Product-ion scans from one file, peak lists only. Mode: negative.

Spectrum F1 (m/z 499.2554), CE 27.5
m/z (Th): 59.0124
abundance: 999

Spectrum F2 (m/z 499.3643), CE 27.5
m/z (Th): 57.0332 97.0644 123.0801 125.0959 187.0968 243.1237 255.2328 261.1342 499.3646
abundance: 32 113 60 999 370 172 639 231 171

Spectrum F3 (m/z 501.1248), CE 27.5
m/z (Th): 119.0489 145.0284 163.0391 235.0609 367.1034
abundance: 874 88 999 249 40

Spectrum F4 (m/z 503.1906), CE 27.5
m/z (Th): 59.0124 61.9870 71.0124 83.0123 85.0281 89.0228 96.9587 101.0228 113.0232 128.0342 135.0440 161.0445 179.0341 192.9959 229.9872 279.2424 467.2134
abundance: 116 229 94 32 32 49 153 79 58 94 999 41 978 32 31 31 888

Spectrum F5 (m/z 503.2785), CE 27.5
m/z (Th): 59.0124 61.9867 70.9520 101.8838 183.0118 503.2830
abundance: 219 105 70 76 104 999

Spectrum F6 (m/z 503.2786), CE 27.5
m/z (Th): 59.0124 65.8957 73.0279 101.0232 134.0101 309.0127 503.2787
abundance: 122 16 26 23 23 22 999

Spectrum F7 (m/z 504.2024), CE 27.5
m/z (Th): 82.0283 84.0440 86.0233 113.0958 120.0110 127.0500 127.0863 128.0340 153.0658 171.0765 231.0442 249.0549 282.1093 344.1102 360.0872 378.0978 504.2029
abundance: 56 58 41 84 37 36 54 999 112 170 97 88 43 90 51 222 33

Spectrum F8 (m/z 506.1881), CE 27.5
m/z (Th): 59.0125 71.0124 72.0076 85.0281 89.0230 96.9586 101.0230 113.0231 119.0337 143.0337 147.0441 161.0445 164.0707 179.0553 341.1090
abundance: 354 240 135 33 485 34 159 133 158 35 477 45 986 254 999

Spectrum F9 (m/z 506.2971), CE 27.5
m/z (Th): 55.0174 58.0284 59.0124 69.0331 71.0123 73.0280 83.0124 100.0390 101.0230 113.0229 131.0336 140.0340 142.0498 202.0717 243.1964 285.2076 315.2189 326.2338
abundance: 81 296 695 73 121 784 792 125 435 223 67 84 854 64 999 253 51 51

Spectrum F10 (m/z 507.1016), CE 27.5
m/z (Th): 96.9587
abundance: 999

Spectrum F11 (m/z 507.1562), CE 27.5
m/z (Th): 75.0073 87.0073 105.0180 147.0287 165.0395
abundance: 177 112 102 42 999

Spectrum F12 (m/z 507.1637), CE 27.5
m/z (Th): 59.0124 71.0124 73.0280 83.0124 85.0281 89.0230 101.0230 107.0488 113.0230 119.0339 131.0340 143.0340 149.0450 149.0589 161.0446 163.1120 187.1118 205.1228
abundance: 999 254 553 120 42 92 440 49 132 35 38 42 43 34 92 59 33 406

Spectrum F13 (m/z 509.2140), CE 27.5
m/z (Th): 59.0124 84.0440 102.0547 128.0341 146.0446 189.1285 207.1388 251.1291 362.1611 380.1712 491.2040 509.2137
abundance: 83 42 549 974 171 75 60 85 64 262 59 999

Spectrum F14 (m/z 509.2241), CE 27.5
m/z (Th): 59.0124 71.0124 73.0281 83.0124 85.0281 89.0230 96.9587 99.0073 101.0230 111.0075 113.0231 125.0231 143.0340 161.0445 287.1504 305.1607 449.2032 467.2134
abundance: 854 431 157 109 249 69 138 59 382 44 239 45 55 108 47 121 999 682

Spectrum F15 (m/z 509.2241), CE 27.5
m/z (Th): 59.0124 71.0124 73.0281 83.0125 85.0281 89.0230 101.0230 113.0231 119.0338 124.0154 128.0341 161.0449 179.0555 235.0823 305.1604 449.2024 467.2131 509.2238
abundance: 999 428 114 106 194 422 469 219 171 341 82 89 86 111 86 136 828 261

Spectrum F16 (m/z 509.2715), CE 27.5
m/z (Th): 61.9869
abundance: 999

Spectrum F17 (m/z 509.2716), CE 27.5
m/z (Th): 59.0126 61.9869 97.9653 140.9975 193.0494
abundance: 42 999 31 31 32

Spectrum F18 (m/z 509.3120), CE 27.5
m/z (Th): 59.0124 71.0124 85.0281 101.0230 161.0444 467.3014
abundance: 999 66 35 47 32 74

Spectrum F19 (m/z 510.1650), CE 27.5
m/z (Th): 120.0112
abundance: 999

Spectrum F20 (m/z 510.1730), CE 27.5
m/z (Th): 96.9587 97.9581 98.9545 106.0648 110.0235 116.9272 128.0340 134.0599 154.0135 163.0392 166.0864 169.0370 170.0448 210.0766 245.0927 277.1190 321.1098 339.1198
abundance: 999 38 56 38 67 193 178 150 85 47 80 86 35 101 46 54 65 353

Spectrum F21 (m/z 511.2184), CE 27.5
m/z (Th): 59.0124 71.0124 85.0279 89.0230 101.0231 113.0229 161.0446 381.2281 451.2354
abundance: 999 96 52 54 93 64 62 80 148

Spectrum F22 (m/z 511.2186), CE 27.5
m/z (Th): 59.0124 71.0124 73.0280 89.0229 101.0230 113.0231 119.0336
abundance: 999 109 97 98 112 48 36

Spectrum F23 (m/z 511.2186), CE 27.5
m/z (Th): 59.0124 71.0124 73.0281 83.0124 85.0281 89.0230 101.0231 113.0229 119.0338 161.0446 451.2346
abundance: 999 133 114 35 32 117 134 56 45 39 81

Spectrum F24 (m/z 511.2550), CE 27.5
m/z (Th): 59.0124 71.0124 85.0281 89.0229 101.0230 113.0231 119.0337 451.2330
abundance: 999 102 33 101 61 48 36 31

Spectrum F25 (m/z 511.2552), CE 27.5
m/z (Th): 59.0124 71.0125 73.0281 89.0230 101.0231 113.0231 119.0336 451.2355
abundance: 999 94 34 81 67 39 39 31

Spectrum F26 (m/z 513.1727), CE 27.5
m/z (Th): 59.0126 74.0235 84.0439 96.9589 101.0705 109.0395 119.0490 127.0500 128.0341 221.1293 247.1086 265.1194 427.1742 469.1828
abundance: 31 34 50 33 85 95 64 687 116 45 217 999 35 721

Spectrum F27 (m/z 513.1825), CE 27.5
m/z (Th): 59.0124 71.0124 73.0280 83.0124 85.0281 89.0229 97.0281 101.0230 113.0231 119.0337 143.0338 161.0445 179.0552 221.0662 263.0771 281.0877 427.1457 513.1819
abundance: 861 672 521 145 416 850 248 993 348 315 193 961 695 999 198 121 318 233

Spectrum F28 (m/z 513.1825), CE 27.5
m/z (Th): 59.0124 71.0124 73.0280 85.0281 89.0229 101.0230 103.0385 113.0230 119.0337 122.0070 131.0340 143.0338 161.0444 179.0553 221.0662 281.0874 427.1457 513.1821
abundance: 801 568 115 366 999 628 62 282 365 56 63 88 139 962 709 53 764 330

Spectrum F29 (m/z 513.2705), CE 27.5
m/z (Th): 59.0124 71.0124 73.0281 78.9576 83.0124 85.0281 89.0230 96.9682 101.0230 113.0230 119.0339 131.0338 143.0338 149.0443 161.0445 282.0386
abundance: 999 333 681 345 170 36 96 98 508 155 40 48 49 45 108 218

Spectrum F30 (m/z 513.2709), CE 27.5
m/z (Th): 59.0124 61.9869 71.0123 453.2491
abundance: 999 46 38 32

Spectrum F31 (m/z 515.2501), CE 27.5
m/z (Th): 59.0124 71.0125 73.0281 96.9585 101.0230
abundance: 999 32 52 40 42

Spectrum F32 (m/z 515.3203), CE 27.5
m/z (Th): 63.9610 64.9688 177.0947
abundance: 999 32 787

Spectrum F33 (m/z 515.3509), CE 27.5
m/z (Th): 61.9869 71.0487 109.0644 123.0438 127.0753 136.0519 137.0596 151.0754 153.0544 155.0699 165.0911 193.0860 281.2854 323.2962 341.3060 419.3536 461.3632 479.3750
abundance: 115 46 51 123 90 172 985 136 47 121 84 188 87 57 752 999 49 95

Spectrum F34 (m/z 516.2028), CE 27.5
m/z (Th): 61.9869 63.9911 128.0341 143.0451 254.0784 272.0890 516.2036
abundance: 999 43 87 99 53 67 120

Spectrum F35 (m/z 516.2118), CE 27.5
m/z (Th): 96.9587
abundance: 999

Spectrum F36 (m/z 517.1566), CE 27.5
m/z (Th): 59.0124 71.0124 89.0229 128.0341 134.0361 137.0230 149.0596 178.0262 193.0499 323.0989 517.1556
abundance: 42 31 31 107 653 77 167 367 999 44 83

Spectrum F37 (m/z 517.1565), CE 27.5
m/z (Th): 59.0124 128.0341 134.0361 137.0233 149.0597 178.0263 193.0499
abundance: 35 44 465 85 133 333 999

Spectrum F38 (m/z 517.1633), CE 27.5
m/z (Th): 72.0077 87.0074 89.0342 115.0024 115.0136 131.0815 132.0403 175.0238 175.0464
abundance: 178 35 999 62 84 75 861 139 427

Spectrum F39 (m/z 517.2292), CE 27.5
m/z (Th): 59.0124 71.0124 73.0281 83.0124 85.0282 89.0229 101.0231 113.0231 119.0335 128.0340 131.0338 143.0337 149.0445 155.0341 161.0446 221.0668
abundance: 999 271 585 134 50 95 507 159 74 65 62 61 78 37 149 49

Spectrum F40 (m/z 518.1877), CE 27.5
m/z (Th): 59.0124 61.9869 71.0124 73.0281 83.0122 101.0230 113.0230 161.0452
abundance: 242 999 55 123 35 121 44 35

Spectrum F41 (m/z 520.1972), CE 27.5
m/z (Th): 82.0284 84.0440 86.0233 102.0546 127.0501 127.0861 128.0341 146.0447 153.0659 171.0765 195.0768 231.0447 249.0548 282.1099 344.1103 360.0873 378.0979 520.1979
abundance: 54 68 31 35 35 50 999 36 100 180 36 88 92 42 115 69 310 63

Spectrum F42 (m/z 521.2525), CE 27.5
m/z (Th): 53.5204 55.0941 59.0123 59.7570 249.1849 338.6388 394.9230
abundance: 332 375 999 325 529 539 493

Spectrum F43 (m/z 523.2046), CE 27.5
m/z (Th): 82.0285 84.0441 96.9589 109.0394 119.0489 127.0500 128.0341 163.0389 194.0928 212.1042 247.1087 265.1191 332.1593 376.1508 394.1645 487.1874 505.1941 523.2040
abundance: 44 44 31 69 283 280 999 324 40 58 98 286 33 195 111 37 96 288

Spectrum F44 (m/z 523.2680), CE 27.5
m/z (Th): 54.0080 59.0123 222.9011 251.2018 401.7634 523.2646
abundance: 497 999 688 852 811 936

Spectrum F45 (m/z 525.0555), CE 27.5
m/z (Th): 96.9587 135.0440 179.0342
abundance: 999 44 69

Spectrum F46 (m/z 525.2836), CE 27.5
m/z (Th): 59.0122 98.0400 204.1796 274.0191 294.1224 333.2724 339.0775 339.1202
abundance: 999 786 907 797 904 904 898 981

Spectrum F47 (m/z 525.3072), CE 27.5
m/z (Th): 59.0124 71.0123 89.0231 101.0233 113.0229 161.0444 465.2881
abundance: 999 40 70 36 38 49 67

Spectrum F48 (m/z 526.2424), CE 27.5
m/z (Th): 78.9576 96.9682 240.0273 282.0386 526.2423
abundance: 999 254 46 568 216

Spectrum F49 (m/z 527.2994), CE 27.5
m/z (Th): 51.2414 59.7508 84.5275 102.3008 242.0269 317.5168 319.1977
abundance: 607 584 737 741 862 999 895

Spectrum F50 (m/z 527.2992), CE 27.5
m/z (Th): 59.0123 73.0902 76.9299 205.1973 255.2333 345.7744 413.7115
abundance: 943 450 400 490 999 582 586

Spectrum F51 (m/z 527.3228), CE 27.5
m/z (Th): 59.0124 71.0124 101.0230 161.0443 467.3011
abundance: 999 41 44 39 119

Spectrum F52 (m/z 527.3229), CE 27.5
m/z (Th): 59.0124 71.0124 101.0232 113.0234 161.0448 467.3014
abundance: 999 35 41 33 37 107

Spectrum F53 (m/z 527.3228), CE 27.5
m/z (Th): 59.0124 71.0124 101.0230 161.0445 467.3016
abundance: 999 43 38 43 98

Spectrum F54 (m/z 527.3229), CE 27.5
m/z (Th): 59.0124 71.0124 85.0281 101.0232 113.0231 161.0449 467.3022 527.3260
abundance: 999 63 37 62 40 70 192 37

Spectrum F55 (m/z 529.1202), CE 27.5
m/z (Th): 119.0489 163.0391 367.1036 485.1295
abundance: 999 990 88 32

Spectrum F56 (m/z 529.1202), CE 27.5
m/z (Th): 59.0124 75.0073 89.0230 119.0489 135.0287 163.0390 205.0500 281.0669 323.0773 367.1037
abundance: 36 216 51 999 948 945 155 118 35 172

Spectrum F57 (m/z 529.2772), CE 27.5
m/z (Th): 59.0124 71.0123 84.0438 102.0547 128.0341 146.0444 163.0389 209.1903 252.1973 253.1807 271.1919 294.2444 338.2343 356.2411 382.2232 400.2340 511.2668 529.2771
abundance: 94 23 35 231 620 77 37 86 22 191 299 54 31 31 43 149 42 999

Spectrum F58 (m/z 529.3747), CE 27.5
m/z (Th): 61.9870 96.9588 137.0961 153.0910 155.1067 170.8766 171.1018 199.0964 217.1078 255.2330 255.2581 273.1347 291.1448 419.3784 529.3752
abundance: 153 25 64 66 527 19 338 175 220 491 34 113 208 24 999

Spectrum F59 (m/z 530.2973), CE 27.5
m/z (Th): 59.0124 61.9869
abundance: 118 999

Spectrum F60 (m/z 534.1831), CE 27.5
m/z (Th): 59.0124 61.9869 71.0124 73.0280 83.0124 101.0230 113.0230 161.0447 205.1227
abundance: 300 999 76 155 36 152 41 32 134

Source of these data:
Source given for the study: Physcomitrium patens
Acquired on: Q Exactive
Dataset: Reference metabolome of Physcomitrium patens, several tissues, redundant spectra removed
